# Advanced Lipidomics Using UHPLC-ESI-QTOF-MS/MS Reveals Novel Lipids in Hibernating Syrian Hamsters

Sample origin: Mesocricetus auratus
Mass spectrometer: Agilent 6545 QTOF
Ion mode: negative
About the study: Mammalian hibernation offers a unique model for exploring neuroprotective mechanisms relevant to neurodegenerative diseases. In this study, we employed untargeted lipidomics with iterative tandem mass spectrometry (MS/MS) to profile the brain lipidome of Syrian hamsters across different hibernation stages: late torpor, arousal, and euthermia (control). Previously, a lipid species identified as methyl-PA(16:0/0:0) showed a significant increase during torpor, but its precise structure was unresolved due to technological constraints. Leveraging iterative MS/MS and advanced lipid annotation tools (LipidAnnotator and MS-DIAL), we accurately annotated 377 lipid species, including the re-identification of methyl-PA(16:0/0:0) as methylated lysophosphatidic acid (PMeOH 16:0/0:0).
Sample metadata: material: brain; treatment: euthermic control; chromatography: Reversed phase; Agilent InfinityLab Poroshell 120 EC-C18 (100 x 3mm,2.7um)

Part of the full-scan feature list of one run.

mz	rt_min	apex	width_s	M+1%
568.975	16.63	2.5e3	328	-
446.978	16.63	7.3e2	6	-
552.031	16.64	1.0e3	15	-
648.995	16.64	9.0e2	18	-
775.971	16.64	8.9e2	199	-
591.019	16.66	8.9e2	61	-
512.019	16.68	2.3e3	325	-
801.013	16.68	9.7e2	47	-
566.999	16.68	9.4e2	14	-
185.080	16.68	1.3e3	72	-
225.993	16.69	7.7e2	83	-
186.113	16.72	1.0e3	107	-
265.146	16.74	3.4e3	345	19
611.275	16.75	9.8e2	128	-
552.026	16.77	7.4e2	12	-
748.960	16.78	7.4e2	27	-
115.919	16.79	5.0e3	347	-
270.251	16.79	1.1e3	75	-
313.168	16.79	9.7e2	13	-
731.007	16.79	7.4e2	30	-
327.182	16.80	1.4e3	310	-
591.022	16.81	8.2e2	7	-
364.955	16.81	7.9e2	6	-
236.077	16.82	5.4e3	367	-
169.086	16.84	8.3e2	74	-
513.020	16.84	7.7e2	261	-
692.968	16.88	1.8e3	252	-
207.011	16.88	7.4e2	33	-
759.999	16.91	7.6e2	187	-
199.097	16.92	8.1e2	127	-
778.596	16.93	7.8e2	6	-
213.185	16.94	1.3e3	43	-
715.018	16.95	1.9e3	323	-
173.080	16.95	7.8e2	25	-
486.972	16.97	2.2e3	335	-
732.981	16.98	1.9e3	311	31
567.002	16.99	8.7e2	32	-
858.950	17.00	7.6e2	6	-
652.971	17.01	8.7e2	147	-
101.001	17.04	1.3e3	8	-
